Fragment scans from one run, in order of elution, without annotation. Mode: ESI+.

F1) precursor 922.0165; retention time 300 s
134.995/55, 184.074/119, 413.270/56, 460.957/56
505.204/66, 614.314/48, 922.020/999

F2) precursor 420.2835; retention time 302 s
167.106/340, 216.136/138, 220.145/161, 248.166/127
252.166/347, 273.159/172, 276.225/155, 302.169/161
316.169/143, 332.191/204, 348.189/149, 363.215/149
390.233/129, 420.287/999

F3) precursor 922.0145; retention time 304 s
135.001/83, 160.005/39, 184.061/41, 300.965/39
473.952/43, 560.746/40, 922.017/999

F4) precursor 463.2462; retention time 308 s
209.108/102, 223.121/120, 224.134/221, 225.117/138
265.135/165, 279.150/198, 289.129/123, 405.176/134
406.170/278, 421.176/163, 433.191/656, 434.194/181
448.226/229, 463.248/999

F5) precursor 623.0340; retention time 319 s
289.940/70, 331.955/153, 333.946/67, 351.959/107
393.968/242, 413.975/155, 415.967/143, 455.983/193
475.991/242, 477.989/342, 540.008/999, 541.003/120
558.020/288, 623.030/846

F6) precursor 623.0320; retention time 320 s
289.945/68, 290.926/72, 331.952/151, 351.956/87
393.971/259, 413.976/151, 415.971/126, 455.985/197
475.994/222, 477.988/382, 540.005/999, 541.013/111
558.015/246, 623.032/916

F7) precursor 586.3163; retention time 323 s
185.062/46, 202.967/44, 241.111/42, 312.065/49
372.771/44, 437.192/131, 438.196/43, 584.253/138
584.304/220, 586.315/999

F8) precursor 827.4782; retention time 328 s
104.107/67, 184.044/55, 184.073/239, 211.982/57
227.951/59, 312.078/55, 413.267/65, 437.191/999
438.205/219, 520.106/59, 585.286/90

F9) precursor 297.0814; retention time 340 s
225.043/324, 226.043/63, 227.026/62, 247.014/42
248.989/42, 265.022/153, 266.020/56, 267.000/538
268.000/134, 268.996/67, 281.050/173, 283.029/999
284.030/302, 285.025/168

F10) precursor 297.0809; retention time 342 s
225.043/348, 226.043/72, 227.026/49, 248.991/41
265.019/141, 266.019/38, 266.998/545, 268.001/119
268.994/79, 281.050/174, 282.051/67, 283.029/999
284.030/355, 285.026/150

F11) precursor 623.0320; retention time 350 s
269.939/77, 289.938/85, 331.952/98, 351.959/95
393.972/280, 413.976/171, 415.972/167, 455.993/183
475.997/263, 477.987/399, 540.005/999, 541.012/144
558.015/364, 623.031/777

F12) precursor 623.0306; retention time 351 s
184.072/134, 331.952/152, 351.960/121, 393.968/234
413.976/140, 415.970/149, 455.983/238, 475.994/315
477.993/380, 539.909/75, 540.006/999, 541.007/159
558.017/363, 623.030/890

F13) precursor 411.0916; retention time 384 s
163.017/88, 168.057/61, 184.068/92, 223.062/59
225.040/107, 226.038/90, 226.064/93, 227.043/101
228.046/87, 339.216/176, 357.237/134, 359.236/63
362.239/66, 411.092/999

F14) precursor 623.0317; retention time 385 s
184.072/141, 290.931/80, 331.947/136, 351.962/90
393.969/231, 413.975/186, 415.972/139, 455.986/236
475.992/255, 477.990/454, 540.005/999, 541.006/127
558.018/434, 623.029/853

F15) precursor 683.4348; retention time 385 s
125.001/8, 184.040/16, 184.073/100, 185.086/18
226.949/8, 291.236/7, 292.210/7, 294.997/7
411.087/12, 683.433/999

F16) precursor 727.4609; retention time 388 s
184.073/30, 542.462/5, 727.460/999

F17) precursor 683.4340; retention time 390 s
155.064/6, 184.072/39, 185.072/6, 375.242/7
376.256/6, 683.433/999

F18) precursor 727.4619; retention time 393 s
146.978/53, 165.161/17, 184.074/387, 185.070/23
323.233/18, 336.192/20, 337.078/19, 337.110/25
375.252/45, 504.337/18, 542.443/25, 542.491/60
666.480/21, 727.463/999

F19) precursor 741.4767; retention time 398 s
125.000/35, 146.981/78, 159.125/43, 184.071/503
186.079/33, 195.110/35, 262.918/35, 413.229/35
413.262/49, 478.342/35, 603.543/54, 613.345/41
672.428/32, 741.476/999

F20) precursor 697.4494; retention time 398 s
134.999/37, 173.124/25, 184.073/270, 187.110/22
203.080/24, 357.116/23, 515.231/24, 515.326/38
515.370/54, 516.363/30, 517.369/47, 639.364/33
641.372/26, 697.447/999

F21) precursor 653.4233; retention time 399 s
124.998/42, 184.072/999, 185.066/61, 185.080/65
653.424/852

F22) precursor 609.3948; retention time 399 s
104.112/18, 155.072/19, 184.072/139, 185.079/22
199.092/34, 219.091/17, 332.102/17, 447.072/24
609.392/999

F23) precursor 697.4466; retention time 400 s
125.003/20, 139.103/19, 184.074/338, 185.076/21
243.125/28, 283.276/28, 437.180/22, 515.361/64
516.391/19, 517.402/23, 581.330/19, 641.323/19
641.366/54, 697.455/999

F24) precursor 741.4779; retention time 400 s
150.089/32, 184.075/763, 306.281/37, 366.226/33
413.267/64, 474.235/33, 489.333/36, 507.368/34
518.249/33, 628.159/32, 741.470/999

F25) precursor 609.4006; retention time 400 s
127.036/11, 135.008/21, 161.019/12, 184.075/86
200.951/12, 215.082/13, 218.085/12, 220.040/11
287.164/15, 297.244/14, 425.395/14, 469.226/23
507.311/12, 609.396/999

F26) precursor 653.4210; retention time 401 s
104.107/22, 184.072/661, 185.078/89, 262.099/21
651.405/27, 653.419/999

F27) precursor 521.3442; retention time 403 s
171.065/23, 184.075/45, 207.038/39, 223.065/80
224.060/29, 225.043/187, 226.043/57, 227.018/32
259.117/25, 281.036/19, 299.061/104, 300.068/30
381.188/41, 521.345/999

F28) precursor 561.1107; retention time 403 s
121.068/48, 184.059/41, 184.076/56, 185.082/41
197.073/41, 209.119/49, 220.938/76, 245.097/46
261.223/91, 353.705/62, 517.293/41, 558.178/48
559.146/138, 561.113/999

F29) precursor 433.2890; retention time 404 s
174.967/32, 216.979/33, 258.038/29, 292.143/28
293.142/51, 313.987/28, 339.210/124, 340.195/39
341.224/66, 357.230/111, 360.234/42, 371.045/35
430.296/39, 433.290/999

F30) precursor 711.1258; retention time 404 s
104.108/54, 140.068/47, 184.026/96, 184.072/999
185.067/57, 207.172/51, 283.172/45, 312.122/54
540.181/45, 711.131/964

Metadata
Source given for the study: animalia
Acquired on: maXis
Preparation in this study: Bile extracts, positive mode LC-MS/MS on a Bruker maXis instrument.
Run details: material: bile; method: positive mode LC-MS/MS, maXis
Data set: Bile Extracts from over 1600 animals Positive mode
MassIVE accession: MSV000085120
